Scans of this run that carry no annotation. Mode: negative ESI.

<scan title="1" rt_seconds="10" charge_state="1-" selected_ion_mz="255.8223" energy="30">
<moz>219.845 255.823</moz>
<rel>999 44</rel>
</scan>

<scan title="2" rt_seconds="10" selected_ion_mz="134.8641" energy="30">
<moz>105.123 134.864</moz>
<rel>10 999</rel>
</scan>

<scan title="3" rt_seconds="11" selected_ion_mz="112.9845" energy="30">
<moz>103.062</moz>
<rel>999</rel>
</scan>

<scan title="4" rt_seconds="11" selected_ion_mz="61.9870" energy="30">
<moz>61.987</moz>
<rel>999</rel>
</scan>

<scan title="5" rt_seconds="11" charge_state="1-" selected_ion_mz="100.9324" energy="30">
<moz>99.925 100.903 100.932 100.960</moz>
<rel>623 65 999 71</rel>
</scan>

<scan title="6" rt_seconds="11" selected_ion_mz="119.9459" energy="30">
<moz>61.987 63.679 69.912 90.327 96.294</moz>
<rel>999 37 32 31 40</rel>
</scan>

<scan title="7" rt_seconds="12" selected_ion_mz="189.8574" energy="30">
<moz>61.987 101.951 141.867 143.864 145.941 161.875 189.858</moz>
<rel>173 28 14 999 15 499 167</rel>
</scan>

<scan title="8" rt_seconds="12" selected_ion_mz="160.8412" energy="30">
<moz>73.028 160.841</moz>
<rel>7 999</rel>
</scan>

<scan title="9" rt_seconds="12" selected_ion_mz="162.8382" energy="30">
<moz>61.987 162.838</moz>
<rel>100 999</rel>
</scan>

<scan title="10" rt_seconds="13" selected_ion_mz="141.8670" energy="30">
<moz>60.007 74.037 80.094 117.099 141.867</moz>
<rel>36 37 34 35 999</rel>
</scan>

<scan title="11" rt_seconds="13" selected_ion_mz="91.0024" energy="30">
<moz>53.891 59.853 87.126</moz>
<rel>929 810 999</rel>
</scan>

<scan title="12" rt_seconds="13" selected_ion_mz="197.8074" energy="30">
<moz>61.987 103.919 123.901 141.912 153.899 160.841 162.838 197.807</moz>
<rel>68 32 36 58 76 332 910 999</rel>
</scan>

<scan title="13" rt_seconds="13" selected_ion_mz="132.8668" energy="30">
<moz>71.013 82.012 115.003 132.867</moz>
<rel>22 9 45 999</rel>
</scan>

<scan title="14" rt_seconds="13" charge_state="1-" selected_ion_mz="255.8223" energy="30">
<moz>217.850 219.845 255.822</moz>
<rel>16 999 49</rel>
</scan>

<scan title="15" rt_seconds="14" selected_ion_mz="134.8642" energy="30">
<moz>74.062 127.971 134.864</moz>
<rel>10 10 999</rel>
</scan>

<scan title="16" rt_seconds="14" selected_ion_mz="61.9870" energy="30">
<moz>61.987</moz>
<rel>999</rel>
</scan>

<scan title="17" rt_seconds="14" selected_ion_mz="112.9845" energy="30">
<moz>68.995 89.975 96.238</moz>
<rel>999 838 771</rel>
</scan>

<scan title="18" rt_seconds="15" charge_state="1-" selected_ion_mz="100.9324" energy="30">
<moz>67.056 100.932</moz>
<rel>30 999</rel>
</scan>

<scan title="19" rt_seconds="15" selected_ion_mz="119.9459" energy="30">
<moz>59.504 61.987 79.381 92.839</moz>
<rel>31 999 42 32</rel>
</scan>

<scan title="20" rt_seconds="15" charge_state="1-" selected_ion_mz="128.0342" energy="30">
<moz>65.015 128.034</moz>
<rel>25 999</rel>
</scan>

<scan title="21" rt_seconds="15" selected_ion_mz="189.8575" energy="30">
<moz>61.987 101.951 143.864 161.875 189.858</moz>
<rel>171 25 999 458 145</rel>
</scan>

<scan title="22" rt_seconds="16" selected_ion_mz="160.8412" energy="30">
<moz>73.028 160.841</moz>
<rel>7 999</rel>
</scan>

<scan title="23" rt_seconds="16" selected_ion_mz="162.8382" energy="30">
<moz>61.987 162.838</moz>
<rel>103 999</rel>
</scan>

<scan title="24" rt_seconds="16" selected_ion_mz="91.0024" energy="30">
<moz>68.101 87.451</moz>
<rel>967 999</rel>
</scan>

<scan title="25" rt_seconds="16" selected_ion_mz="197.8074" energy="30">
<moz>61.987 103.919 123.901 141.912 153.899 160.841 162.838 197.807</moz>
<rel>43 22 24 45 55 340 904 999</rel>
</scan>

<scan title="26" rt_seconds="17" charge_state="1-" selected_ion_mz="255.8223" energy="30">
<moz>54.960 217.850 219.845 255.823</moz>
<rel>10 20 999 41</rel>
</scan>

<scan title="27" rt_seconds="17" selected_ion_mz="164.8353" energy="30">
<moz>61.987 121.029 164.835</moz>
<rel>24 40 999</rel>
</scan>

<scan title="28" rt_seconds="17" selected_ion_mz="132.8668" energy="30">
<moz>71.013 115.003 127.922 132.867</moz>
<rel>14 50 10 999</rel>
</scan>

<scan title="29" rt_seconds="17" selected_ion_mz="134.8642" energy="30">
<moz>51.955 53.799 81.156 85.513 134.864</moz>
<rel>9 11 10 10 999</rel>
</scan>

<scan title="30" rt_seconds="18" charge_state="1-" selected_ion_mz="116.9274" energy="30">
<moz>65.884 73.028 99.925 116.927</moz>
<rel>17 38 166 999</rel>
</scan>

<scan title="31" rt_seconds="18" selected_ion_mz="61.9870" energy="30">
<moz>61.987</moz>
<rel>999</rel>
</scan>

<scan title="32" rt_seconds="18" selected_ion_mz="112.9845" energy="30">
<moz>58.401 65.962 71.487</moz>
<rel>844 999 913</rel>
</scan>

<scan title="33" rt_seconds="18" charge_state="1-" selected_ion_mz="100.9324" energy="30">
<moz>73.028 100.932</moz>
<rel>44 999</rel>
</scan>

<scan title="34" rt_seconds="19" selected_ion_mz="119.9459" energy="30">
<moz>56.831 61.987 80.305</moz>
<rel>26 999 33</rel>
</scan>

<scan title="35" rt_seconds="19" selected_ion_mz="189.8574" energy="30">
<moz>61.987 101.951 143.864 161.875 189.858</moz>
<rel>184 22 999 471 136</rel>
</scan>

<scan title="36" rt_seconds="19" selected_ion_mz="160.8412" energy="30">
<moz>73.028 160.841</moz>
<rel>10 999</rel>
</scan>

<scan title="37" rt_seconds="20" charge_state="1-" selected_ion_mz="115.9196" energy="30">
<moz>67.830 104.935 115.920</moz>
<rel>752 743 999</rel>
</scan>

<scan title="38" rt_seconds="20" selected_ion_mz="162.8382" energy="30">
<moz>61.987 162.838</moz>
<rel>119 999</rel>
</scan>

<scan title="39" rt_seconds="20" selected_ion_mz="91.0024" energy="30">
<moz>50.640 50.988 51.210 53.985 57.660</moz>
<rel>773 751 851 999 924</rel>
</scan>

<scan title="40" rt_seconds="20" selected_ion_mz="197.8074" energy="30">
<moz>61.987 103.919 123.901 141.912 153.899 160.841 162.838 197.808</moz>
<rel>41 23 22 43 45 327 915 999</rel>
</scan>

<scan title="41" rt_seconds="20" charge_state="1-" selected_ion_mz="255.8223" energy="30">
<moz>217.850 219.845 219.895 255.823</moz>
<rel>15 999 10 45</rel>
</scan>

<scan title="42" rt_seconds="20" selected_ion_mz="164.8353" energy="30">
<moz>61.987 75.008 121.028 135.004 144.140 164.835</moz>
<rel>30 7 44 6 6 999</rel>
</scan>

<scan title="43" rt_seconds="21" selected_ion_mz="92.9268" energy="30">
<moz>68.160 69.889 70.391 92.927</moz>
<rel>123 145 130 999</rel>
</scan>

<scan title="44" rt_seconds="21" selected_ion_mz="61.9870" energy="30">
<moz>61.987</moz>
<rel>999</rel>
</scan>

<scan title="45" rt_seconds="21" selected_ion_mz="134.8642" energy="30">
<moz>134.864 134.894</moz>
<rel>999 92</rel>
</scan>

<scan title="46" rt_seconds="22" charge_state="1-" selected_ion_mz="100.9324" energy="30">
<moz>53.913 58.040 65.049 69.001 73.028 100.932</moz>
<rel>29 25 23 22 41 999</rel>
</scan>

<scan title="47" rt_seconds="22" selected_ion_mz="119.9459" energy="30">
<moz>52.203 61.987 66.347 67.877 75.168</moz>
<rel>30 999 24 24 24</rel>
</scan>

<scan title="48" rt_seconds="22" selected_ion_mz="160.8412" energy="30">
<moz>73.028 160.841</moz>
<rel>13 999</rel>
</scan>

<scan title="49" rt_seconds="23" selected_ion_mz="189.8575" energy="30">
<moz>61.987 101.951 143.864 161.875 189.858</moz>
<rel>162 19 999 480 148</rel>
</scan>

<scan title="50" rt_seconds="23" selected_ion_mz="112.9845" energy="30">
<moz>55.465 58.023 89.764 94.326 103.679</moz>
<rel>999 839 884 809 914</rel>
</scan>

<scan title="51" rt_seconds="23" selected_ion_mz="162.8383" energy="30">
<moz>61.987 162.838</moz>
<rel>135 999</rel>
</scan>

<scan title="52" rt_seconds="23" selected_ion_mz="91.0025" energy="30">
<moz>64.747</moz>
<rel>999</rel>
</scan>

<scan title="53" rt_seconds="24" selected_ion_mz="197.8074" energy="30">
<moz>61.987 103.919 123.901 141.911 153.899 160.841 162.838 197.807</moz>
<rel>40 20 27 44 48 342 935 999</rel>
</scan>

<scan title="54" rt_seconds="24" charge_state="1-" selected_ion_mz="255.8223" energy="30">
<moz>217.850 219.845 255.822</moz>
<rel>13 999 47</rel>
</scan>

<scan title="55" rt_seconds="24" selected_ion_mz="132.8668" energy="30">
<moz>71.013 115.003 130.870 132.867</moz>
<rel>46 56 11 999</rel>
</scan>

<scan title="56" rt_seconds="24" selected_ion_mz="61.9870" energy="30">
<moz>61.987</moz>
<rel>999</rel>
</scan>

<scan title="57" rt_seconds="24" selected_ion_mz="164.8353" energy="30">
<moz>61.987 87.007 101.966 121.029 158.875 164.835</moz>
<rel>41 8 6 57 7 999</rel>
</scan>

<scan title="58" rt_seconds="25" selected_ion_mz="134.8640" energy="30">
<moz>68.073 82.832 134.864</moz>
<rel>9 10 999</rel>
</scan>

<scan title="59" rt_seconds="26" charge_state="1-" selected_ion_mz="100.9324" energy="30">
<moz>76.067 100.932</moz>
<rel>19 999</rel>
</scan>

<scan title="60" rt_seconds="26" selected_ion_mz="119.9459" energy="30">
<moz>61.987 92.070 115.300</moz>
<rel>999 27 24</rel>
</scan>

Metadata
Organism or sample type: Arabidopsis thaliana
Instrument: Thermo Q Exactive HF hybrid Orbitrap
Preparation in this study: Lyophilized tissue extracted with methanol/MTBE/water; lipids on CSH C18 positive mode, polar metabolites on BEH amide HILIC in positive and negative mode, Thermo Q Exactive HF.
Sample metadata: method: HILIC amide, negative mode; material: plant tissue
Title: Arabidopsis Nit1 knockout metabolomics
